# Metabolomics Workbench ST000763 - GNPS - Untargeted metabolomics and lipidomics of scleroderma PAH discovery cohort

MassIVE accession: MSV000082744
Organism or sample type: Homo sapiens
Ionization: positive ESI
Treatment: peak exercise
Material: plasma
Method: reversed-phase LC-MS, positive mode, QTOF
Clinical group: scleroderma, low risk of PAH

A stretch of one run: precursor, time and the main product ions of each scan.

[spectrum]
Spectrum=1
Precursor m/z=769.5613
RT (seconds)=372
# m/z	Intensity
184.073	23
575.505	3
597.480	12
721.473	16
758.569	100
759.572	9
760.576	4
761.582	3
762.581	2

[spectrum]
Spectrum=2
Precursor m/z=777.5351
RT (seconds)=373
# m/z	Intensity
184.073	2
419.259	1
478.256	1
478.328	10
502.328	12
575.500	5
592.534	1
637.420	2
649.423	5
649.915	1
664.276	1
737.441	2
758.568	4
759.566	1
777.542	100

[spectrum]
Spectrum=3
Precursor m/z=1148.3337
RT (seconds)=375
# m/z	Intensity
184.072	6
502.314	7
692.530	9
692.575	11
693.566	18
694.550	6
721.468	5
746.578	17
758.567	100
759.550	6
772.617	4
780.545	91
781.568	4
784.575	53
785.603	14
806.547	8
808.548	11
1148.330	63

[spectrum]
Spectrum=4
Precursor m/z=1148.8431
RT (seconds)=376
# m/z	Intensity
184.073	6
692.560	4
694.570	5
721.491	4
746.562	6
758.566	100
759.576	9
780.543	9
780.567	10
781.535	3
781.570	8
784.560	4
784.588	14
785.582	10
786.585	11
806.538	3
806.580	3
1148.841	18

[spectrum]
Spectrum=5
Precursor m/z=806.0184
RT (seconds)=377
# m/z	Intensity
184.072	47
185.076	4
601.517	5
623.497	19
747.491	26
747.554	2
784.584	64
785.586	100
786.592	50

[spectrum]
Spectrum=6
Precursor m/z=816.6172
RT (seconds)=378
# m/z	Intensity
184.072	20
631.554	5
758.567	100

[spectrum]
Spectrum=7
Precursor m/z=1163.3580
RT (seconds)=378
# m/z	Intensity
184.072	7
758.568	48
759.553	3
759.576	3
780.548	3
784.577	100
785.592	9
806.559	3

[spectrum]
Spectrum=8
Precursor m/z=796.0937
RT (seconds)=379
# m/z	Intensity
184.073	46
602.524	2
623.499	10
624.503	8
747.489	13
748.496	10
784.582	100
785.585	77
786.588	6
790.569	11

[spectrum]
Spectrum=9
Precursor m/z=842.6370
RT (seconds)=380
# m/z	Intensity
184.073	11
784.582	100
842.634	23

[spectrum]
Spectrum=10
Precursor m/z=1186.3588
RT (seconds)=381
# m/z	Intensity
184.072	10
746.558	7
747.493	14
758.559	8
768.597	11
780.529	15
781.545	10
781.569	9
782.562	9
784.582	71
785.583	31
786.610	9
804.527	8
806.559	56
807.564	17
807.583	13
830.561	13
1186.342	100

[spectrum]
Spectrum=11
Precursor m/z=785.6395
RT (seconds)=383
# m/z	Intensity
86.098	4
125.000	10
184.073	100
184.857	3
184.962	6
185.075	38
496.339	3
497.342	4
602.521	3
783.081	21

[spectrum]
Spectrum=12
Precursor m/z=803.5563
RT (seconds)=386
# m/z	Intensity
184.074	13
185.078	2
219.177	3
413.267	20
478.328	3
528.347	4
579.512	2
716.522	3
716.584	2
745.586	10
772.581	2
774.606	2
784.592	2
785.610	4
788.546	3
792.569	2
796.563	5
803.563	100

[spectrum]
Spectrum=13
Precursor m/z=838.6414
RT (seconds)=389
# m/z	Intensity
146.981	2
184.074	16
185.075	3
186.078	3
573.489	10
653.549	19
655.503	4
697.478	17
736.577	5
737.570	4
737.591	2
753.585	5
756.549	100
779.484	6
779.504	2
780.586	7
782.572	28

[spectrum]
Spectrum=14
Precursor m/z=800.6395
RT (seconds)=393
# m/z	Intensity
184.073	83
185.076	17
186.077	6
741.471	4
742.571	100
760.586	4
768.587	10
790.572	7

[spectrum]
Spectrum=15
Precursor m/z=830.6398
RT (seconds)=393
# m/z	Intensity
184.073	21
185.076	3
219.174	5
220.181	2
647.495	3
743.578	22
760.580	2
771.462	4
771.503	6
772.582	100
813.553	7

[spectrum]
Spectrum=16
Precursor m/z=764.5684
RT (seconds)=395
# m/z	Intensity
184.073	64
185.076	32
186.077	33
187.080	8
579.534	100
760.584	4

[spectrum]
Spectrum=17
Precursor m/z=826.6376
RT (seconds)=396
# m/z	Intensity
184.072	20
185.074	2
725.523	5
766.576	9
766.607	7
767.502	2
768.587	60
809.595	2
826.638	100

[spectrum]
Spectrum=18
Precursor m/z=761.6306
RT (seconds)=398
# m/z	Intensity
86.098	5
125.000	10
184.073	100
184.857	3
184.962	6
185.075	41
496.339	3
497.343	4
578.522	3
759.159	19

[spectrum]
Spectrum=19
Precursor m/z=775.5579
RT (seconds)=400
# m/z	Intensity
184.074	3
385.274	14
386.275	16
390.277	7
391.280	6
508.278	1
509.287	1
634.527	8
731.503	1
757.530	1
760.585	2
768.589	2
772.594	1
773.103	1
775.547	100

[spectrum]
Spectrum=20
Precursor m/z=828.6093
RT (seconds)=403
# m/z	Intensity
184.073	14
769.505	2
770.604	36
772.583	2
786.600	1
828.609	100

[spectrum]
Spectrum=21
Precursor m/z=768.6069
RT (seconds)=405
# m/z	Intensity
184.073	53
627.533	100

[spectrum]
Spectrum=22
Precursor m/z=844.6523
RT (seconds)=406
# m/z	Intensity
184.073	11
786.599	100
844.646	25

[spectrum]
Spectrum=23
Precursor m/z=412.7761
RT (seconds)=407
# m/z	Intensity
181.022	2
319.195	100
323.220	4
323.239	4
412.776	27

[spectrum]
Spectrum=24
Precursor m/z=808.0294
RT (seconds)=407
# m/z	Intensity
184.073	47
185.077	6
603.534	3
625.517	10
749.512	10
786.602	72
787.601	100
788.602	50

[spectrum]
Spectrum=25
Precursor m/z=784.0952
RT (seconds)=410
# m/z	Intensity
125.001	2
184.073	100
185.076	7
758.578	2
760.576	2
782.084	2
782.566	2

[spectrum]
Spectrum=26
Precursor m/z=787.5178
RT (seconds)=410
# m/z	Intensity
86.098	4
125.000	9
184.072	100
184.961	3
185.075	42
524.369	3
525.373	5
604.535	3
785.089	18

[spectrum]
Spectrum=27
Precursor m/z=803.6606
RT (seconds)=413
# m/z	Intensity
184.073	26
185.077	2
413.266	24
744.590	6
745.592	87
803.656	100

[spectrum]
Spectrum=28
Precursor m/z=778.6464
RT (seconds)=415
# m/z	Intensity
184.072	22
185.076	5
371.331	3
388.292	6
389.294	5
391.280	3
579.529	3
629.547	4
637.555	60
719.575	3
720.528	3
720.591	100
743.589	3
743.633	10
760.604	5
766.568	5
768.588	6
775.559	3

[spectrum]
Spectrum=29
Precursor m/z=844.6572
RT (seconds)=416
# m/z	Intensity
184.073	13
745.560	2
784.508	2
785.542	3
786.601	100
788.602	2

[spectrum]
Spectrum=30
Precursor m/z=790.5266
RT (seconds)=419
# m/z	Intensity
184.072	47
185.076	8
186.078	6
605.550	63
610.581	6
627.534	4
628.591	12
649.515	24
651.538	11
709.514	13
732.589	8
746.606	100
747.477	4
747.500	9
766.536	4
767.541	4
768.583	72
775.520	16

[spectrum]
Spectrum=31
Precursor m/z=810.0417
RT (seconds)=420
# m/z	Intensity
184.073	100
602.523	4
604.552	4
625.512	4
626.513	28
725.503	4
749.506	4
750.511	19
775.522	6
776.539	5
783.650	6
784.558	11
784.590	24
785.584	22
786.585	13
787.600	4
800.619	4
810.052	10

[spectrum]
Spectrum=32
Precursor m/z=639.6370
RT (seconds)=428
# m/z	Intensity
88.114	39
264.268	4
516.516	1
534.525	13
552.534	7
622.311	2
639.639	100

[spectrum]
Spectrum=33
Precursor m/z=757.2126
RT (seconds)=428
# m/z	Intensity
184.076	100
577.573	17
616.552	66

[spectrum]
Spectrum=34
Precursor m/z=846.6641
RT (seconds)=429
# m/z	Intensity
184.073	11
788.614	100
846.654	37

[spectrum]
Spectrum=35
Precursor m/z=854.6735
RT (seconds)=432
# m/z	Intensity
184.071	11
612.561	3
752.553	2
753.558	13
794.495	3
794.617	12
796.619	100
807.618	2
824.581	2
854.666	44

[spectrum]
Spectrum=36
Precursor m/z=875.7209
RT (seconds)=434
# m/z	Intensity
184.072	13
788.615	100
817.639	3

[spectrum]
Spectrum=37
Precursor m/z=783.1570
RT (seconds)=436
# m/z	Intensity
146.982	7
184.072	100
185.075	21
429.234	4
472.278	9
600.569	48
600.609	5
642.547	21
642.586	13
669.234	6
723.500	13
723.546	6
724.516	6
724.551	80
724.574	33
751.529	7
758.551	4
780.545	8

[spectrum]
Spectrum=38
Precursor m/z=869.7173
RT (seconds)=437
# m/z	Intensity
184.074	14
782.571	5
784.581	3
784.636	6
811.665	100

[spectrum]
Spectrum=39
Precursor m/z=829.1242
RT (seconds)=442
# m/z	Intensity
184.071	4
638.569	10
638.599	4
653.542	4
761.544	3
762.581	18
770.619	3
777.550	10
795.646	9
796.636	4
820.602	4
820.628	5
821.650	100
822.626	6
822.664	9
823.653	5
824.662	6
829.135	65

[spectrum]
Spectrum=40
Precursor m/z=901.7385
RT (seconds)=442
# m/z	Intensity
184.073	7
800.663	3
814.628	100

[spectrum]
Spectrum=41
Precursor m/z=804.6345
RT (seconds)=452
# m/z	Intensity
184.073	2
413.266	13
414.269	12
663.555	1
745.627	1
787.669	1
799.664	1
802.063	1
804.632	100

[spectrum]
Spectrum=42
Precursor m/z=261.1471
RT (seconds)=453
# m/z	Intensity
54.989	5
98.975	100
99.979	38
99.992	14
140.005	44
141.003	12
158.995	30
159.034	26
160.037	71
177.082	32
201.021	19

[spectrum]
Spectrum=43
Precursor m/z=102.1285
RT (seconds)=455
# m/z	Intensity
53.006	1
57.073	1
58.068	4
60.048	42
60.085	42
61.068	1
74.100	1
102.130	100

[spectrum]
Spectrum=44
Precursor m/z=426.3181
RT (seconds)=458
# m/z	Intensity
86.099	1
93.074	1
102.125	1
118.917	2
118.925	1
136.933	2
162.945	10
184.072	3
222.019	7
240.025	2
264.267	11
307.206	2
417.315	11
417.812	1
426.320	100

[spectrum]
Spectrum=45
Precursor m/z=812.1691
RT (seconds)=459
# m/z	Intensity
184.073	70
185.074	5
626.579	20
627.585	15
628.589	10
652.588	9
653.602	7
750.569	24
751.577	24
752.585	26
753.580	15
776.593	23
777.602	18
787.665	83
788.670	69
809.645	100
810.647	91
812.169	61

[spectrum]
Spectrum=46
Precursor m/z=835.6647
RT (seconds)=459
# m/z	Intensity
652.597	10
776.589	20
832.997	1
835.661	100

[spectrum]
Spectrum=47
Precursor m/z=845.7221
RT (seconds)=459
# m/z	Intensity
184.073	16
787.664	100
845.717	18

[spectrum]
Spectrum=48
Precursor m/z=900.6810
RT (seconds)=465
# m/z	Intensity
184.074	14
813.683	64
841.597	2
842.666	6
900.680	100

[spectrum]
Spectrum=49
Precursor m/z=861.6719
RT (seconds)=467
# m/z	Intensity
184.074	3
633.572	1
633.589	1
678.614	7
682.638	1
760.557	1
764.602	1
774.639	1
776.595	1
802.604	13
802.690	2
803.685	18
811.652	2
823.654	3
824.670	2
831.636	1
835.662	2
861.674	100

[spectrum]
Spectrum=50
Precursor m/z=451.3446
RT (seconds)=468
# m/z	Intensity
59.063	38
59.083	4
60.067	7
60.086	9
88.115	5
102.130	12
149.020	11
350.199	2
350.344	4
352.359	14
364.245	3
368.193	4
368.256	4
373.967	2
392.274	4
421.321	5
433.319	2
451.347	100

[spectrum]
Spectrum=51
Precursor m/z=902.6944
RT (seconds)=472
# m/z	Intensity
184.073	11
801.684	15
802.693	1
815.693	2
823.667	2
840.641	1
843.665	1
844.671	7
899.824	1
902.695	100

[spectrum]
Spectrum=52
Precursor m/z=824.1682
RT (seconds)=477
# m/z	Intensity
640.597	67
641.603	22
764.589	100
765.593	48
824.165	25

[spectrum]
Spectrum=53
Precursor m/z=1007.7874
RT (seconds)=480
# m/z	Intensity
413.265	64
414.283	2
616.561	25
617.513	100
617.564	26
644.535	3
837.679	7
922.675	3
947.640	8
947.674	4
1007.796	69

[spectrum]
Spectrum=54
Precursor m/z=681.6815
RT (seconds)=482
# m/z	Intensity
59.063	19
60.068	3
60.084	3
88.112	9
339.287	3
439.198	4
440.201	3
495.269	4
496.242	4
496.271	12
551.328	6
552.334	27
594.574	10
607.396	7
608.397	30
664.458	100
664.643	2
681.676	35

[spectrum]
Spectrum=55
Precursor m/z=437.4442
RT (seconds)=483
# m/z	Intensity
71.090	4
88.112	100
102.130	2
149.024	43
150.023	29
168.036	5
261.149	7
280.158	10
294.183	11
350.237	8
350.330	10
350.338	10
354.208	8
391.288	8
392.289	48
419.323	9

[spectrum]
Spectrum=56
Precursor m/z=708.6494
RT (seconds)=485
# m/z	Intensity
88.113	100
89.116	6
262.250	4
263.255	4
551.326	3
585.570	4
593.587	4
602.579	5
603.591	26
620.597	2
621.599	18
663.451	2
667.236	4
691.450	5
708.652	100

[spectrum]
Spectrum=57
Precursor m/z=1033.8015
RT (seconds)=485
# m/z	Intensity
413.265	29
642.579	12
643.526	100
1033.803	68

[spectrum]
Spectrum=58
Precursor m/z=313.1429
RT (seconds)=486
# m/z	Intensity
65.043	3
84.082	5
88.112	6
91.055	88
102.132	8
121.027	2
141.064	3
149.023	100
205.086	33
212.139	4
226.157	8
239.069	9
269.035	3
295.209	4
295.235	2
296.150	11
296.222	3
313.147	54

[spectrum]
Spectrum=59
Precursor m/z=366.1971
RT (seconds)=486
# m/z	Intensity
84.080	2
88.113	44
139.018	4
201.044	10
223.109	7
265.127	4
265.159	4
279.093	100
282.176	2
283.176	3
324.186	10
331.273	3
349.297	7
366.202	32

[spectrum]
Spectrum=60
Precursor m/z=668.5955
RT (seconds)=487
# m/z	Intensity
278.178	1
282.275	4
300.283	1
318.300	2
368.380	1
632.626	1
650.628	6
650.648	11
668.597	100

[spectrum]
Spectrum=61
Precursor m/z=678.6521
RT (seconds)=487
# m/z	Intensity
59.063	7
379.268	2
379.287	11
381.299	10
580.522	10
580.542	18
661.432	3
661.460	4
661.539	2
678.644	100

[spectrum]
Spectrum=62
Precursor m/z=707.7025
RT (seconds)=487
# m/z	Intensity
59.061	100
88.108	49
88.115	49
602.581	64

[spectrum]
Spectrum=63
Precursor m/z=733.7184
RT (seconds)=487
# m/z	Intensity
88.114	48
184.068	12
420.319	9
628.588	100
628.614	33

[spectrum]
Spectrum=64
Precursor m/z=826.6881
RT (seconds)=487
# m/z	Intensity
184.074	19
654.614	10
778.603	25
815.699	100
816.701	3
826.676	52

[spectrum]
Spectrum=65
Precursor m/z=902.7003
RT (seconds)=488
# m/z	Intensity
184.074	12
815.697	54
843.608	3
902.694	100

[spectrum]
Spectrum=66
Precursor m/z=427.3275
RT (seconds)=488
# m/z	Intensity
118.923	3
121.101	1
139.113	1
162.947	15
184.074	3
185.118	4
222.015	6
240.025	1
264.266	11
286.196	1
295.207	3
297.239	2
322.219	1
406.357	4
418.320	27
418.350	1
418.818	4
427.328	100

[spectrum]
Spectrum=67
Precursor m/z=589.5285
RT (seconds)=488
# m/z	Intensity
59.063	27
589.527	100

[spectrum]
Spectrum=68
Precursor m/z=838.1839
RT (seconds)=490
# m/z	Intensity
654.615	60
655.617	24
778.605	100
779.611	54
838.178	41

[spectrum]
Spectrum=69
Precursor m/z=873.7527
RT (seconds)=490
# m/z	Intensity
184.073	14
815.696	100
873.748	21

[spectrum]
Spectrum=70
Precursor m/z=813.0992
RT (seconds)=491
# m/z	Intensity
184.073	100
185.081	11
264.263	4
264.277	4
628.546	21
631.634	14
632.617	56
654.623	14
778.614	13
787.573	31
810.583	47
810.639	8

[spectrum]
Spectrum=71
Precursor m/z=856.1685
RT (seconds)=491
# m/z	Intensity
184.073	92
185.076	14
654.600	7
761.508	6
773.547	4
778.606	12
813.582	3
815.588	20
821.582	4
824.637	3
835.653	3
837.682	100
838.688	4
856.171	41

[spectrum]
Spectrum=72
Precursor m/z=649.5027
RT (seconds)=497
# m/z	Intensity
88.114	12
266.282	5
267.287	3
562.401	100
631.622	57
649.494	78

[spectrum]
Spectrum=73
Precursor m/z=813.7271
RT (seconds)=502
# m/z	Intensity
184.074	3
264.269	13
265.273	7
615.626	11
632.632	6
633.637	40
651.649	6
795.689	100

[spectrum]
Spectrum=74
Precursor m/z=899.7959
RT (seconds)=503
# m/z	Intensity
88.112	5
184.075	2
632.644	9
644.594	6
671.642	8
794.681	18
812.595	2
812.628	2
812.654	5
812.689	4
812.719	3
817.611	2
839.707	10
840.617	2
851.684	3
881.652	4
882.691	3
899.787	100
